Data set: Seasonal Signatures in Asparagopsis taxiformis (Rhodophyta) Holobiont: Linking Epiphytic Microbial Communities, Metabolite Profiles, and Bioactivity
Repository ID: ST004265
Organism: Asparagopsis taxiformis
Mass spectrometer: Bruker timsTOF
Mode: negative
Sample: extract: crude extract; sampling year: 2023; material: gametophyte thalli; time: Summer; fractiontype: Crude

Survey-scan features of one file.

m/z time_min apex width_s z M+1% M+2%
606.4645 6.36 4.8e4 6 1 6 85
604.4664 6.36 3.4e4 6 - - -
610.4602 6.36 2.0e4 6 - - -
188.9397 6.36 1.8e4 196 - - -
602.4687 6.36 1.2e4 6 - - -
206.9504 6.36 7.2e3 160 - - -
259.1920 6.36 7.0e3 45 1 19 -
612.4579 6.36 4.9e3 6 - - -
122.9677 6.47 6.4e3 205 - - -
277.1849 6.49 5.9e3 17 - - -
444.7120 6.60 6.3e3 6 - - -
430.6966 6.60 5.5e3 6 - - -
124.9246 6.62 2.6e4 6 - - -
126.9224 6.62 2.3e4 8 - - -
138.9403 6.62 2.2e4 6 - - -
140.9381 6.62 2.0e4 6 - - -
432.6943 6.62 8.4e3 6 - - -
446.7099 6.62 8.2e3 6 - - -
386.6890 6.62 7.4e3 6 - - -
434.6929 6.62 6.4e3 6 - - -
384.6911 6.62 6.3e3 6 - - -
448.7082 6.62 6.0e3 6 - - -
388.6868 6.62 4.9e3 6 - - -
513.0786 6.62 4.1e3 11 - - -
445.1874 6.64 6.4e4 7 1 29 5
265.1088 6.64 1.5e4 7 - - -
771.3396 6.64 1.0e4 7 1 45 -
145.0510 6.64 8.3e3 7 - - -
297.1534 6.64 7.4e3 8 - - -
425.1585 6.64 7.1e3 7 - - -
371.0736 6.64 4.9e3 7 - - -
431.1716 6.64 4.7e3 7 - - -
465.0929 6.64 3.8e3 10 - - -
265.1483 6.66 3.0e4 6 - - -
115.0402 6.66 4.4e3 7 - - -
380.7180 6.66 3.9e3 10 - - -
378.7206 6.66 3.8e3 6 - - -
238.7540 6.69 4.1e4 8 - - -
240.7520 6.69 4.0e4 8 - - -
236.7560 6.69 1.4e4 8 - - -
242.7498 6.69 1.3e4 8 - - -
160.8432 6.69 1.1e4 8 - - -
586.5188 6.69 9.3e3 6 - - -
584.5211 6.69 7.2e3 5 - - -
588.5167 6.69 6.9e3 6 - - -
422.6699 6.69 6.4e3 6 - - -
426.6662 6.69 6.2e3 6 - - -
158.8453 6.69 6.1e3 8 - - -
162.8411 6.69 5.6e3 8 - - -
346.7574 6.69 4.6e3 5 - - -
344.7598 6.69 4.2e3 6 - - -
442.6788 6.69 3.7e3 6 - - -
424.6681 6.71 1.0e4 6 - - -
291.2002 6.75 6.0e3 13 - - -
269.2129 6.81 4.3e3 9 - - -
594.9644 6.85 4.2e3 6 - - -
270.1412 6.89 1.8e4 7 2 34 -
311.1692 6.89 1.7e4 9 1 21 -
309.1743 6.94 9.6e3 6 - - -
601.7870 6.94 5.8e3 5 - - -
603.7855 6.94 3.9e3 5 - - -
481.2577 6.96 9.2e3 6 1 23 -
305.2160 6.99 4.8e3 10 - - -
639.2420 6.99 4.3e3 5 - - -
555.2853 7.01 9.5e4 6 1 26 8
577.2682 7.01 1.3e4 6 - - -
599.2497 7.01 8.0e3 6 - - -
297.2442 7.03 4.0e3 12 - - -
344.8288 7.05 5.3e3 7 - - -
277.1490 7.07 5.1e4 6 2 31 -
483.2735 7.07 2.0e4 6 1 25 -
199.1706 7.07 1.7e4 6 - - -
278.1487 7.07 7.6e3 6 - - -
353.2016 7.07 5.3e3 5 - - -
325.1851 7.13 1.9e4 10 1 26 -
470.7255 7.13 1.4e4 7 - - -
293.1795 7.19 2.8e4 5 1 16 -
605.3559 7.21 4.4e3 4 - - -
284.1569 7.22 7.1e3 6 2 25 -
295.2286 7.24 3.6e3 12 - - -
116.9286 7.26 1.3e4 196 - - -
287.2234 7.28 1.1e4 50 - - -
653.3222 7.29 8.3e3 6 1 41 -
249.1864 7.29 3.5e3 5 - - -
339.2007 7.38 1.4e4 10 1 23 -
653.3768 7.38 1.4e4 6 1 34 -
713.3978 7.38 9.6e3 6 1 36 -
675.3580 7.38 4.2e3 6 - - -
225.1864 7.44 6.1e3 7 - - -
243.1970 7.44 3.5e3 58 - - -
337.2061 7.47 1.6e4 5 1 17 -
606.9994 7.49 4.8e3 13 - - -
276.7999 7.49 3.7e3 37 - - -
705.3531 7.51 6.6e3 5 1 38 -
213.1864 7.54 9.2e3 6 - - -
719.3703 7.54 6.2e3 7 1 36 -
473.2835 7.61 1.2e4 6 1 33 -
381.2326 7.61 9.0e3 6 - - -
569.6231 7.61 8.9e3 15 - - -
297.2443 7.65 7.4e3 11 - - -
377.2465 7.67 7.9e3 4 - - -
478.2951 7.67 4.0e3 6 - - -
425.2590 7.68 4.0e3 5 - - -
321.2111 7.72 1.0e4 5 1 21 -
251.2021 7.72 6.2e3 8 - - -
554.3476 7.72 4.3e3 5 - - -
753.3301 7.75 4.8e3 6 - - -
768.8736 7.75 4.1e3 7 - - -
368.3175 7.75 3.6e3 5 - - -
299.2601 7.82 5.6e3 6 - - -
233.1552 7.87 4.6e3 5 - - -
239.2022 7.89 1.0e4 8 - - -
540.3689 7.95 4.0e3 6 - - -
447.2752 7.97 5.1e3 5 - - -
255.2334 7.99 4.5e4 10 1 16 -
227.2021 8.01 5.9e5 6 1 14 1
491.3234 8.01 3.2e4 5 1 26 -
551.3448 8.01 2.7e4 5 1 29 -
301.2181 8.01 7.3e3 8 - - -
513.3053 8.01 7.0e3 6 - - -
537.3286 8.01 6.7e3 6 - - -
365.2374 8.01 4.9e3 5 - - -
353.7790 8.01 4.8e3 6 - - -
351.7810 8.01 4.5e3 6 - - -
527.3007 8.01 4.3e3 6 - - -
277.2177 8.12 8.1e3 8 1 21 -
402.0053 8.16 3.8e3 4 - - -
354.2259 8.27 5.8e3 6 2 45 -
205.1601 8.29 1.7e5 6 1 16 -
449.3313 8.29 2.6e4 6 1 24 -
641.0076 8.29 6.1e3 5 - - -
643.0034 8.29 5.0e3 5 - - -
253.2179 8.35 1.9e5 11 1 17 -
396.3490 8.39 3.8e3 6 - - -
361.2337 8.43 1.4e4 6 2 38 -
438.8193 8.43 6.6e3 6 - - -
723.4740 8.43 4.1e3 5 - - -
436.8220 8.43 3.9e3 5 - - -
475.3473 8.43 3.5e3 8 - - -
303.2338 8.45 2.6e4 7 1 21 -
281.2494 8.45 1.2e4 14 1 20 -
431.6891 8.47 9.0e3 5 - - -
429.6913 8.47 6.4e3 5 - - -
433.6872 8.47 5.4e3 5 - - -
241.2177 8.50 1.5e5 7 1 18 1
465.3143 8.50 4.7e4 13 1 29 5
463.2893 8.50 6.4e3 5 - - -
477.3052 8.52 1.0e4 5 1 31 -
309.2282 8.54 7.3e3 6 2 48 -
619.4624 8.54 4.2e3 6 - - -
353.3067 8.56 2.0e4 6 1 26 -
279.2335 8.58 5.1e4 7 1 20 -
649.3812 8.58 5.6e3 5 - - -
545.3887 8.60 5.7e3 6 - - -
427.3795 8.66 6.9e3 7 1 32 -
477.3624 8.68 4.3e4 6 1 30 -
477.3051 8.68 3.7e4 6 1 32 9
484.3066 8.68 1.1e4 5 - - -
306.2000 8.68 9.8e3 36 - - -
271.2285 8.68 6.8e3 65 - - -
465.3076 8.70 4.7e4 5 1 32 -
305.1980 8.76 4.0e4 38 - - -
307.1964 8.76 3.7e3 33 - - -
352.3226 8.78 1.7e4 5 1 25 -
412.3440 8.78 1.1e4 5 1 35 -
334.3123 8.78 4.2e3 5 - - -
398.3283 8.78 3.5e3 5 - - -
267.2335 8.80 3.3e4 11 1 18 -
355.0571 8.80 1.0e4 24 - - -
351.2910 8.80 8.4e3 8 1 29 -
534.3033 8.80 7.7e3 5 - - -
467.3200 8.80 3.9e3 5 - - -
403.2890 8.80 3.6e3 6 - - -
479.3207 8.85 6.7e4 6 1 31 -
350.3067 8.85 6.1e3 13 - - -
428.3386 8.85 4.7e3 9 - - -
305.2492 8.88 1.3e4 6 - - -
701.4126 8.88 1.1e4 7 1 40 -
641.3914 8.88 6.2e3 6 - - -
687.3973 8.88 4.9e3 6 - - -
491.3207 8.92 4.9e4 6 1 32 -
667.4099 8.92 6.2e3 5 - - -
547.4047 8.92 4.7e3 5 - - -
785.4520 8.95 7.2e3 7 1 48 -
590.4468 8.97 1.5e4 7 1 44 -
549.3839 8.97 1.1e4 5 1 29 -
345.0729 8.97 6.1e3 5 - - -
255.2335 8.99 4.3e6 6 1 16 2
585.5295 8.99 5.2e4 8 1 43 11
323.2213 8.99 8.8e3 7 - - -
533.4563 8.99 7.9e3 6 - - -
561.4384 8.99 7.2e3 7 1 48 -
729.6263 8.99 6.5e3 9 1 58 -
295.2260 8.99 6.1e3 7 - - -
663.5069 8.99 5.2e3 7 1 48 -
855.4944 8.99 5.0e3 17 1 59 -
337.2365 8.99 4.6e3 7 - - -
493.3365 9.01 3.5e4 6 1 31 -
329.2889 9.04 6.3e4 60 1 24 -
443.2430 9.08 2.0e4 57 1 34 44
